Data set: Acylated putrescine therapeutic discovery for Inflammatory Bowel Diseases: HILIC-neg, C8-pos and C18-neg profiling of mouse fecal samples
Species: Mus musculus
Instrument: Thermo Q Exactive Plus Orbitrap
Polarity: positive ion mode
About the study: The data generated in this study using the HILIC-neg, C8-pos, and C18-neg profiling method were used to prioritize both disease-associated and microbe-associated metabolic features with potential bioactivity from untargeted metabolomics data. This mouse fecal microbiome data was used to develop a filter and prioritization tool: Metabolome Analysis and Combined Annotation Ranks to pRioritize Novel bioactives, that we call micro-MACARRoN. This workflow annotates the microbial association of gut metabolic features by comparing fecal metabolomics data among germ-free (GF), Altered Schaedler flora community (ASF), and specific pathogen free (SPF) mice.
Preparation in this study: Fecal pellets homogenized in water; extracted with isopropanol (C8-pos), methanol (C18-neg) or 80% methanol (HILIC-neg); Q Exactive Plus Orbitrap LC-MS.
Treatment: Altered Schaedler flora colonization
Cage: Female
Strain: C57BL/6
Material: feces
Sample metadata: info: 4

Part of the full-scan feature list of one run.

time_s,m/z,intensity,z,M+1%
320,357.299,9.8e7,1,22
320,379.281,3.9e7,1,25
320,339.289,3.4e7,1,23
320,374.326,1.4e7,1,24
320,388.341,2.8e6,1,27
320,735.575,1.6e6,1,53
320,496.420,1.5e6,1,32
322,717.544,4.9e6,1,44
322,346.274,4.5e6,1,26
322,400.322,2.0e6,1,25
322,743.560,1.7e6,1,49
323,322.274,6.1e6,1,20
323,327.229,2.3e6,1,19
323,405.277,1.6e6,-,-
324,298.274,8.2e6,1,21
324,325.211,6.2e6,1,20
324,599.434,4.9e6,1,40
324,303.229,4.6e6,1,16
324,621.416,2.8e6,1,43
324,319.194,2.7e6,1,19
324,379.263,2.6e6,1,26
324,605.451,2.3e6,1,38
324,445.367,1.5e6,1,31
325,363.253,9.7e6,1,24
325,546.353,5.6e6,1,27
325,256.263,2.9e6,-,-
326,524.371,3.9e7,1,29
327,482.324,4.0e6,1,27
332,408.308,7.7e6,1,25
332,417.368,2.3e6,1,24
333,362.326,3.4e6,-,-
333,327.289,3.2e6,1,22
333,367.282,1.7e7,1,22
333,345.300,7.8e6,1,24
333,485.360,3.6e6,1,35
334,427.357,3.0e6,1,34
335,236.071,7.5e6,1,10
336,550.386,1.7e6,1,32
336,445.367,2.4e6,1,33
337,301.211,1.8e6,1,20
337,551.434,1.7e6,1,37
339,401.341,1.7e6,1,35
339,226.180,2.2e6,1,14
339,441.334,1.6e6,1,29
340,244.191,3.2e6,1,14
340,228.196,1.1e7,1,14
340,417.368,3.1e6,1,24
340,242.211,3.0e6,-,-
340,337.271,2.7e6,1,21
340,408.308,7.0e6,1,25
340,339.287,2.1e6,1,21
340,444.379,1.8e6,1,24
342,284.295,6.0e7,1,19
342,306.276,9.1e6,1,19
342,567.582,1.9e6,1,38
342,315.337,1.7e6,1,20
342,338.341,1.7e6,1,29
342,497.377,1.4e6,1,32
342,519.359,1.7e6,1,32
342,589.564,1.5e6,1,42
345,594.380,2.5e6,1,33
347,327.227,3.2e6,1,21
348,603.466,1.9e6,1,42
348,321.210,1.7e6,1,18
348,625.447,1.4e6,1,40
348,407.293,2.9e6,1,20
348,466.329,3.6e6,1,26
349,402.338,9.6e6,1,24
349,401.342,2.6e6,-,-
351,310.310,7.6e6,-,-
351,744.642,4.3e6,-,-
352,741.640,8.1e6,-,-
352,746.594,4.0e6,-,-
352,359.315,1.3e9,1,23
352,376.342,5.9e8,1,23
352,341.305,4.7e8,1,22
352,381.297,2.5e8,1,23
352,740.608,5.1e7,1,23
352,267.268,4.4e7,1,21
352,285.278,1.6e7,1,17
352,747.591,1.5e7,1,48
352,249.257,7.7e6,1,21
352,299.294,4.2e6,1,25
352,397.271,6.1e6,1,24
352,557.443,4.3e6,2,59
352,736.596,2.7e6,2,105
352,311.313,1.9e6,-,-
353,739.605,1.1e8,-,-
353,742.636,3.7e7,1,46
353,769.573,4.6e6,1,44
353,801.575,3.2e6,1,61
354,360.342,1.5e6,-,-
354,416.353,4.0e6,-,-
355,390.357,1.2e7,1,22
355,756.651,1.4e6,-,-
355,443.268,2.1e6,1,39
355,783.662,2.0e6,-,-
357,415.357,2.2e6,-,-
358,460.415,4.6e6,1,34
358,594.380,2.2e6,1,41
363,422.326,1.6e6,1,28
363,391.284,1.7e7,1,26
363,413.266,5.4e6,1,28
364,336.326,4.1e6,1,24
364,358.308,1.6e6,-,-
368,369.352,7.6e6,1,28
368,371.316,2.6e6,1,22
370,469.365,5.8e6,1,31
370,429.373,5.5e6,1,31
370,478.425,1.7e6,1,33
370,468.357,1.5e6,-,-
372,463.318,2.3e6,1,31
372,423.326,1.5e6,1,31
377,236.071,8.1e6,1,11
377,353.266,3.7e6,1,21
377,326.305,3.1e6,1,22
378,309.279,3.5e6,1,21
379,427.357,2.1e6,1,32
380,365.303,3.9e6,1,22
381,367.318,1.1e7,1,24
381,345.336,3.6e6,1,23
381,362.363,1.8e6,1,25
382,383.367,1.6e6,1,32
382,312.326,4.2e6,1,23
386,597.412,6.1e6,1,37
386,395.367,1.4e6,1,29
387,592.457,2.3e6,1,37
387,451.354,1.7e6,1,33
389,429.372,5.4e6,1,27
389,573.406,1.5e6,-,-
389,396.394,1.4e6,-,-
390,360.323,4.6e7,1,25
390,369.383,1.8e7,1,25
390,701.618,9.8e6,1,48
390,376.297,2.4e6,1,21
390,551.424,3.0e6,1,36
390,338.341,2.9e8,1,24
390,675.676,3.0e7,1,48
390,697.657,1.1e7,1,48
390,321.315,2.6e6,1,27
392,622.444,6.0e7,1,35
392,387.346,1.6e7,1,25
392,404.373,1.2e7,1,25
392,746.662,4.9e6,1,46
392,369.336,4.5e6,1,28
392,681.649,2.1e6,1,42
392,431.388,1.4e6,-,-
393,409.328,2.4e7,1,26
393,624.450,4.3e6,-,-
393,644.425,2.7e6,1,36
393,795.668,1.6e6,1,54
393,488.446,6.8e6,1,35
395,585.412,9.6e6,1,40
395,580.457,5.7e6,1,37
395,383.367,4.4e6,1,29
395,397.383,1.4e6,1,36
398,419.315,7.2e6,1,29
398,597.412,4.1e6,1,37
398,592.457,1.8e6,1,41
399,441.297,3.0e6,1,29
402,512.504,1.8e6,1,35
406,587.428,1.9e6,1,38
409,594.473,1.4e7,1,38
409,397.383,1.0e7,1,32
409,568.427,2.0e6,-,-
410,599.427,2.4e7,1,38
410,615.402,1.4e6,-,-
414,551.425,2.3e6,1,42
419,397.346,1.4e6,1,27
421,601.444,6.1e6,-,-
421,596.488,2.2e6,1,38
421,383.331,1.5e6,1,31
422,602.447,2.4e6,-,-
422,390.394,2.6e6,1,26
422,395.349,1.0e7,1,25
422,373.367,3.2e6,1,25
422,479.386,1.4e6,1,34
423,439.393,1.7e6,-,-
423,340.357,8.9e6,1,24
423,362.339,1.4e6,1,24
427,516.478,1.8e6,1,38
428,421.365,2.9e6,-,-
429,388.355,1.6e6,1,26
429,366.373,4.8e6,1,28
431,431.352,1.8e6,1,30
432,407.328,1.5e6,1,30
432,385.346,8.0e6,1,29
432,540.535,1.6e6,1,38
432,437.360,5.4e6,1,29
432,432.405,2.0e6,1,30
432,415.378,1.8e6,1,20
436,429.373,6.4e6,1,33
436,469.365,3.9e6,1,33
438,447.347,2.0e6,1,30
440,411.362,8.9e6,1,32
440,433.344,2.2e6,1,32
445,685.465,1.6e6,1,44
445,663.483,2.1e6,1,40
447,399.362,2.2e7,1,31
447,421.344,3.6e6,1,32
449,531.408,2.6e6,1,34
451,551.424,2.0e6,1,38
452,411.362,1.8e7,1,32
452,433.344,2.6e6,1,37
452,624.137,1.8e6,1,8
453,623.803,1.6e6,-,-
454,569.434,1.5e6,1,37
455,710.533,1.6e6,1,42
461,756.559,3.9e6,1,43
462,568.566,3.1e6,-,-
462,734.578,3.8e6,1,47
462,643.485,2.1e6,-,-
462,423.381,1.8e6,1,27
462,368.389,1.5e6,1,15
463,416.365,2.2e6,1,42
463,643.151,1.8e6,-,-
464,413.378,6.0e7,1,32
464,435.360,9.1e6,1,31
464,825.748,1.7e6,1,65
464,444.420,1.7e6,1,35
466,449.396,1.6e6,1,28
470,662.498,1.9e6,3,115
471,465.391,5.1e6,1,29
471,460.436,2.6e6,1,30
471,443.409,1.9e6,-,-
474,650.475,1.6e6,1,40
474,679.538,1.4e7,1,40
474,721.585,1.7e6,1,44
475,430.380,1.3e7,-,-
475,397.383,8.0e6,1,32
475,431.386,6.4e6,1,30
475,576.499,3.6e6,1,43
475,580.530,2.4e6,1,42
476,429.372,7.5e6,-,-
476,445.367,1.9e6,1,31
476,716.566,2.8e6,1,47
476,738.548,1.7e6,1,45
477,681.845,1.9e6,-,-
477,700.491,2.2e6,1,44
478,682.179,2.3e6,3,69
480,641.510,2.2e6,1,42
480,236.071,8.7e6,-,-
481,556.530,3.2e6,1,39
481,730.541,1.5e6,1,44
481,688.491,2.8e6,1,41
481,578.512,2.8e6,1,40
481,780.553,1.8e6,1,51
482,685.624,3.7e6,1,50
486,693.554,1.2e7,1,43
486,701.192,1.8e6,3,115
487,701.861,1.5e6,-,-
488,664.491,2.8e6,1,40
489,596.597,1.0e7,1,42
490,554.478,1.5e6,1,34
490,437.375,1.4e6,1,33
490,852.559,2.0e6,1,47
490,575.503,1.6e6,1,39
492,706.538,2.9e6,1,43
493,756.553,2.0e6,1,51
493,592.527,4.2e6,1,38
493,570.545,3.5e6,1,40
493,714.506,2.2e6,1,44
494,703.575,7.7e6,1,43
494,720.874,2.0e6,3,67
495,720.540,1.6e6,-,-
496,702.507,4.5e6,1,42
496,550.628,4.4e6,1,45
500,782.569,2.4e7,1,50
500,804.551,2.1e6,1,53
502,732.554,4.1e6,1,44
503,560.501,4.2e6,1,37
503,538.519,2.9e6,1,40
503,740.546,1.6e7,1,48
504,678.506,2.5e6,1,38
505,801.548,1.4e6,1,47
505,705.590,1.4e6,1,46
506,720.554,1.8e6,1,40
507,490.425,1.1e8,1,35
507,473.399,2.9e7,1,34
507,504.441,1.5e7,1,35
507,495.380,6.5e6,1,33
507,531.452,4.0e6,1,36
507,511.355,1.5e6,1,40
508,806.569,2.2e6,-,-
509,759.234,1.6e6,-,-
511,758.570,5.8e7,1,48
511,716.523,1.5e7,1,45
511,780.551,7.0e6,1,45
511,738.504,1.4e6,1,46
512,782.569,1.5e7,1,49
512,804.551,1.9e6,1,48
514,632.525,1.3e7,1,42
514,624.629,6.6e6,1,44
514,637.480,1.7e7,1,43
514,646.540,1.9e6,1,44
514,653.454,1.9e6,1,43
515,778.916,1.4e6,1,17
520,784.585,2.9e7,1,50
520,806.567,2.8e6,1,50
520,734.569,1.2e7,1,45
520,808.584,1.7e6,1,52
521,812.624,1.4e6,1,51
525,608.525,4.1e6,1,37
525,772.585,1.5e6,1,52
526,613.480,6.3e6,1,39
526,552.432,1.4e6,1,53
529,782.566,3.6e6,1,44
529,742.574,1.8e6,1,47
529,665.532,1.5e6,1,44
529,760.585,3.5e7,1,47
529,766.574,3.2e6,1,49
529,810.600,2.0e6,1,54
529,718.538,1.7e6,1,40
530,724.527,2.3e6,-,-
531,639.495,5.7e7,1,42
531,655.469,4.3e6,1,39
531,675.567,1.6e6,1,56
531,599.502,1.5e6,1,51
531,648.555,1.2e7,1,43
531,617.514,3.2e6,1,44
532,634.540,1.1e8,1,43
532,337.273,2.4e6,1,24
532,768.577,1.0e7,1,51
534,579.441,1.9e6,1,47
536,610.184,3.6e6,1,58
539,808.582,3.2e6,1,48
539,360.323,2.1e6,-,-
539,786.601,2.9e7,1,48
539,744.554,1.9e6,1,47
540,810.600,7.5e6,1,51
540,768.553,1.5e6,1,45
541,575.503,2.2e6,1,40
542,610.541,4.5e7,1,41
542,624.556,6.9e6,1,46
542,631.469,2.9e6,1,44
542,313.273,2.0e6,1,20
543,615.496,3.9e7,1,41
547,593.456,3.4e6,1,44
547,615.440,1.9e6,1,40
547,746.605,1.7e6,1,53
547,744.590,1.6e6,1,56
547,553.459,1.7e6,1,39
547,562.519,2.4e6,1,39
548,548.504,1.2e7,1,39
548,840.653,3.3e6,1,47
548,762.600,2.1e6,1,44
548,812.616,4.4e6,1,52
548,818.671,3.6e6,1,51
548,702.543,2.5e6,-,-
549,601.518,2.0e6,-,-
550,636.556,7.0e7,1,43
550,641.511,3.7e7,1,44
550,650.571,7.0e6,1,42
550,551.503,3.8e6,1,36
550,657.485,2.7e6,1,47
550,339.289,1.6e6,1,25
551,663.453,5.1e7,1,46
551,680.480,2.6e7,1,47
551,694.495,9.1e6,1,48
551,685.435,4.1e6,1,49
551,721.506,4.0e6,1,50
551,844.687,2.5e6,1,52
552,586.541,5.3e6,1,39
552,591.496,4.5e6,1,40
552,866.669,2.3e6,1,55
555,693.564,1.9e6,-,-
556,788.617,5.5e6,1,51
560,612.556,1.8e7,1,42
560,617.512,1.7e7,1,41
560,626.572,3.0e6,1,41
560,633.485,1.6e6,1,42
560,577.519,1.4e6,1,43
561,832.687,1.8e6,1,54
562,854.669,2.3e6,-,-
568,643.527,2.0e7,1,43
568,638.572,1.8e7,1,44
568,659.501,2.0e6,1,41
568,652.587,2.6e6,1,45
571,684.203,2.8e6,1,66
573,868.685,4.8e6,1,55
573,846.703,4.0e6,1,51
574,669.543,2.1e6,1,48
574,664.587,1.7e6,1,47
575,579.534,8.5e6,1,40
576,620.530,6.4e6,1,22
576,628.587,3.0e6,-,-
577,619.527,1.5e7,-,-
577,614.572,1.1e7,1,41
577,635.501,1.5e6,1,43
583,706.632,1.6e6,1,47
583,684.650,1.5e6,1,47
585,645.543,3.6e6,1,41
585,640.587,2.3e6,1,45
594,668.655,1.6e6,1,45
594,690.637,1.4e6,1,49
598,647.458,1.3e7,1,46
599,647.558,1.3e7,1,43
599,642.603,9.3e6,1,44
599,607.565,6.5e6,1,45
599,656.618,2.0e6,1,44
